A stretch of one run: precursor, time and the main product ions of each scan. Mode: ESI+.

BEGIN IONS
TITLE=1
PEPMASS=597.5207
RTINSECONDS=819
165.0972 36
234.0039 33
235.0908 37
288.9465 24
298.6928 54
310.3146 65
311.2856 29
311.3107 28
327.3326 34
345.4190 36
363.1331 33
388.8697 33
490.4174 18
492.5616 49
554.3517 31
558.3718 39
577.5237 52
585.6434 39
588.0079 37
589.6140 20
594.3832 46
594.4925 103
595.3145 29
595.3614 18
595.3997 80
595.5035 297
597.5231 999
END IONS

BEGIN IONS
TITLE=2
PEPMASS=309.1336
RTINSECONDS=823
109.1026 116
192.1779 84
202.0040 68
244.8474 92
261.2270 104
270.2878 144
284.9878 96
307.1451 52
307.2382 76
309.1314 999
END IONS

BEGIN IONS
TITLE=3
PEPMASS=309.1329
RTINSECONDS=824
90.9754 45
92.9830 108
107.9676 38
138.9061 57
141.9970 83
158.9646 143
169.0417 80
175.0340 67
177.1636 60
181.0866 105
181.1582 108
240.9737 86
261.2249 45
263.2319 51
274.0436 105
293.0402 57
307.1307 51
307.2756 73
309.1334 999
END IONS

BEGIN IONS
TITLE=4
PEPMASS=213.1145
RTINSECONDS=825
129.0529 85
130.0561 158
130.0889 108
151.9406 50
195.1225 153
213.1156 999
END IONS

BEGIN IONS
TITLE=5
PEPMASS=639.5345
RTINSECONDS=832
81.0255 46
153.1443 46
184.8889 38
219.2121 54
257.1647 31
270.9801 44
324.2839 29
326.2133 35
330.2506 150
331.2666 71
332.2586 42
333.2856 71
348.2964 40
357.9213 48
374.1592 38
394.2449 31
399.3700 35
526.4105 56
576.2449 42
579.0386 54
597.5068 38
620.3912 48
623.1730 83
635.4313 50
635.5362 42
636.4344 88
636.4969 192
636.5375 90
636.6351 35
636.9396 127
637.1838 209
637.3916 44
637.4430 215
637.5142 914
637.9435 146
639.5349 999
END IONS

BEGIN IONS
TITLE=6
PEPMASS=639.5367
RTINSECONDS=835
149.1368 78
175.0173 62
240.9078 59
259.1696 62
268.2999 70
273.1858 39
305.3149 48
307.2339 73
324.8972 36
330.2699 123
331.2639 73
333.2872 45
362.9341 59
369.1844 34
411.0423 50
469.1732 62
532.3251 92
542.5156 50
570.3967 81
570.4905 67
591.8730 62
627.2429 45
629.8136 36
630.0063 53
633.2354 34
636.2914 34
636.3714 45
636.4424 120
636.4977 56
636.9210 73
637.1808 70
637.4473 182
637.5170 999
637.6973 76
637.9404 101
639.5287 957
END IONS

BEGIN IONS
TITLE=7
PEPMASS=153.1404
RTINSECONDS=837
111.0599 36
125.1047 50
135.9190 48
153.1414 999
END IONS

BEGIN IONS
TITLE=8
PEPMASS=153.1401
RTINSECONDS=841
111.0834 91
153.1407 999
END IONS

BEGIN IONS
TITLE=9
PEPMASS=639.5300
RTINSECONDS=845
95.0873 37
97.0956 37
180.1143 31
217.1451 44
272.1129 21
328.3272 35
330.2494 124
331.2555 27
337.2950 43
357.2936 23
374.2328 21
396.4019 43
518.4808 24
569.2140 20
575.5377 23
578.6003 20
581.2659 19
598.9901 19
619.5512 23
628.9616 41
633.9647 25
636.4512 44
636.5035 56
637.1744 40
637.2155 40
637.3287 24
637.4496 136
637.5165 879
637.6705 64
637.9238 41
639.5349 999
END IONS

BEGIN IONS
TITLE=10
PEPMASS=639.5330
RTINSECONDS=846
80.9455 23
110.0378 35
158.9679 24
165.0928 38
173.0541 23
193.1213 23
216.9299 38
251.1551 31
275.2017 24
277.1071 23
287.6894 36
297.2488 18
329.2404 21
330.2546 86
330.2953 16
331.2595 38
332.2679 37
337.1558 29
342.2306 26
372.2852 32
375.0196 16
385.3310 24
427.2731 20
431.9879 28
447.2885 16
573.5076 21
636.3920 15
636.5051 77
636.6818 35
636.9513 35
637.1666 42
637.4442 98
637.5132 556
637.7999 19
637.9139 14
639.5351 999
END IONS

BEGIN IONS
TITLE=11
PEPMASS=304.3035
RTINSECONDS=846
91.0480 53
101.0723 69
147.0170 59
159.0427 66
190.0221 56
212.2375 128
214.2507 43
239.2030 62
258.2852 66
262.1343 46
302.3043 158
304.3000 999
END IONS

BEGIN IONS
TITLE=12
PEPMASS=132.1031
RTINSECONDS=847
86.0965 999
88.0033 60
100.0173 60
110.0167 88
132.1040 870
END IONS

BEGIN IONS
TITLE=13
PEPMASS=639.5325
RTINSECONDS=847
147.0180 83
237.1081 81
280.2444 35
283.2560 34
284.9037 40
307.1175 30
330.2595 86
363.2498 29
367.2150 39
391.3115 56
447.2928 30
456.2361 32
475.2910 39
501.0864 40
540.7846 22
547.3909 29
579.4730 40
596.9680 25
612.9268 45
621.5822 27
635.4600 32
636.1191 37
636.4985 52
636.9473 61
637.0445 29
637.1846 216
637.3908 71
637.4389 37
637.5208 573
637.5976 35
637.9407 42
639.5328 999
END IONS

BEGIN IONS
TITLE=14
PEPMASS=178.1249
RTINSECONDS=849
104.0546 56
121.0798 112
135.9282 78
137.1056 93
138.1027 75
153.9365 50
178.1248 999
END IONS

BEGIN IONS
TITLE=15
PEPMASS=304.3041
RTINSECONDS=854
91.0527 104
101.0707 50
179.1499 104
212.2344 83
265.9806 56
302.3017 80
304.3039 999
END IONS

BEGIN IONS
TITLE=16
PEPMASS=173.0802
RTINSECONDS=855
126.1303 61
130.9546 49
173.0806 999
END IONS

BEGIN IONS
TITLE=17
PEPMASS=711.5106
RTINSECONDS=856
90.9645 34
90.9781 111
133.1077 29
144.1831 30
158.0957 35
195.0073 34
215.1492 84
257.2526 33
307.1875 22
309.2833 46
336.3008 23
356.2135 26
492.6538 38
576.5332 31
578.3778 26
580.4221 30
612.4159 34
618.3818 38
628.4711 33
643.4645 76
643.5271 999
643.7083 38
644.5362 384
644.6300 26
645.4684 30
645.5395 257
646.4049 29
646.5406 174
668.5270 34
707.4562 31
708.4973 49
708.9960 35
709.4785 147
709.7409 69
709.9787 69
711.5066 64
END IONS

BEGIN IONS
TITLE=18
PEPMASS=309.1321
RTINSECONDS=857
90.9773 112
95.0856 134
101.0635 116
110.1042 116
119.0836 85
173.0822 129
242.9311 76
261.2148 112
309.1315 999
END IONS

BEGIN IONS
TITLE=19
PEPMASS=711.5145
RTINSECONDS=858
90.9762 49
175.1387 35
195.0236 28
327.2216 20
336.3599 26
349.2361 48
351.2388 45
409.7729 28
412.7657 42
437.7945 26
524.3550 33
581.0164 30
610.3907 25
639.5353 23
640.5479 30
640.9422 42
641.5486 25
643.3403 52
643.3991 30
643.5262 999
644.4404 24
644.5311 428
644.7415 21
645.4387 20
645.5458 340
646.5382 125
665.4616 24
665.5135 29
681.4699 34
704.0754 31
708.4797 43
708.5919 21
709.4759 64
709.7336 70
709.7854 31
710.0016 48
END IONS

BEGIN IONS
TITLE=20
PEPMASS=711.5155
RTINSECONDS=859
90.9770 82
99.0801 55
183.0260 39
327.2341 54
438.7956 49
447.3063 35
453.2050 32
537.4885 39
564.3667 35
577.5140 35
612.4201 39
614.7682 49
624.0910 54
639.5359 65
640.5392 32
641.5646 40
643.3050 62
643.4166 42
643.5260 999
644.3937 39
644.5290 451
644.6063 37
645.4249 60
645.5422 657
645.8696 30
646.5540 139
647.5388 47
679.4684 60
691.6320 42
692.4672 42
708.2733 60
709.0523 32
709.4896 169
709.5732 34
709.7319 221
709.9909 210
END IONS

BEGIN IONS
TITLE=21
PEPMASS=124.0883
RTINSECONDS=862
83.0603 7
124.0883 999
END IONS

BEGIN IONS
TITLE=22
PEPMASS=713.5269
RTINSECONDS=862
90.9767 73
145.1122 47
178.0019 50
275.1614 40
343.8973 43
389.2654 29
409.3757 35
433.2369 38
437.0405 47
505.3423 35
579.0191 31
589.4522 42
594.1705 29
637.3323 29
640.9608 40
643.5267 765
643.6114 40
643.7311 35
644.4785 49
644.5356 380
644.5953 104
644.6689 28
644.7212 36
645.5470 999
646.5452 415
647.5067 33
648.5499 57
667.5151 28
687.4821 42
709.7271 45
709.9869 257
710.2355 80
710.4800 83
710.6386 40
711.1406 40
713.5247 47
END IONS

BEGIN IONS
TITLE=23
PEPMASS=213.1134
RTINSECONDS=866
130.0860 84
153.1412 76
195.1262 101
213.1140 999
END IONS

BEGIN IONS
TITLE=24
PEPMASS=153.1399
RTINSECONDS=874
82.0635 35
95.0614 21
106.0362 26
111.0917 72
112.0866 35
124.0876 33
135.0664 33
153.1409 999
END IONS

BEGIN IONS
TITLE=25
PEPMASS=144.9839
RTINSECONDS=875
121.9447 21
121.9674 999
123.9665 156
131.9632 165
144.9848 508
END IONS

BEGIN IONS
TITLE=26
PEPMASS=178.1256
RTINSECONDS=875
91.0519 49
95.0622 67
119.0513 108
120.8988 31
124.1041 83
178.1263 999
END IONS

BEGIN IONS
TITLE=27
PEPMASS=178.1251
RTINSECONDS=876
91.0527 41
119.0506 188
136.0894 34
137.1061 31
163.0838 44
178.1254 999
END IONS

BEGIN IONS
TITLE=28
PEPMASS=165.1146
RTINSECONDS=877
83.0589 83
107.0630 96
109.0661 29
123.0916 41
124.0897 45
125.0853 123
148.0863 327
165.1162 999
END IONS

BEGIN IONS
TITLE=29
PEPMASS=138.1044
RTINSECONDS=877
96.0540 34
97.0751 55
110.0671 88
122.0913 74
138.1032 999
END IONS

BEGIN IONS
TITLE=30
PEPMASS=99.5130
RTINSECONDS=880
88.0048 542
89.0027 116
92.1254 50
97.0090 999
98.0054 212
END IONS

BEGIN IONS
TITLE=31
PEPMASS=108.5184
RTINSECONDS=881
77.9988 98
84.0033 105
87.0039 308
89.0028 152
89.9479 127
96.0141 109
97.0112 80
98.0138 999
100.0120 116
100.0872 40
105.0156 127
106.0162 195
END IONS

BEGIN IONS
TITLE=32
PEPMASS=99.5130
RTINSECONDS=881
79.0011 155
79.9978 76
87.0034 148
88.0049 601
89.9508 49
92.9457 47
96.0100 57
96.9813 95
97.0098 999
97.0694 23
97.1218 64
98.0050 191
END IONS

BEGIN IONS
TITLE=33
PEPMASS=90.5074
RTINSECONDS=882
77.9978 119
78.9986 81
79.0179 41
82.0160 45
84.0094 74
87.0043 999
88.0050 853
88.0246 143
88.0727 53
89.0045 96
END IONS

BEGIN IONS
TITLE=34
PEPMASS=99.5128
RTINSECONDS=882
74.9353 25
77.9983 32
79.0004 61
79.0186 43
83.9956 45
87.0036 337
87.9807 47
88.0051 527
89.0013 27
89.9525 36
93.0018 36
96.0101 183
97.0100 999
98.0073 146
END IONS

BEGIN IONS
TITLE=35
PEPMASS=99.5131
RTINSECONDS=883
87.0042 473
88.0041 478
88.0232 223
89.0003 127
91.9516 68
93.0032 90
96.0101 350
96.0507 81
97.0095 999
97.0291 234
97.1343 33
98.0076 234
END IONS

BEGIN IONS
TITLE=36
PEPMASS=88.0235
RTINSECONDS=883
76.9986 722
86.5072 999
END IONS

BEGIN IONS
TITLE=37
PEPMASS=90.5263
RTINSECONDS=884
77.9986 235
78.9344 149
78.9986 132
79.0183 739
87.0046 999
87.0630 98
88.0041 423
88.0233 602
89.0032 282
END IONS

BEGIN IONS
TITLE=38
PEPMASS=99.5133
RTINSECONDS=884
82.0107 69
87.0045 458
88.0047 599
88.0278 45
92.9456 52
96.0100 398
96.8692 57
96.9552 52
97.0100 999
98.0002 100
END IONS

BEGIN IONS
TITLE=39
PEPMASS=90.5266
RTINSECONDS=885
77.9993 173
79.0165 37
83.0019 72
87.0044 999
88.0047 171
88.0226 328
END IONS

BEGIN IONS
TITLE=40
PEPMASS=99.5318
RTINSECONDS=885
77.9970 131
79.0168 254
87.0045 999
88.0068 365
88.0249 246
96.0100 971
96.9601 63
97.0103 682
97.0416 67
98.0028 127
END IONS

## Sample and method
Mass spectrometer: maXis
Run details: run type: blank
Study: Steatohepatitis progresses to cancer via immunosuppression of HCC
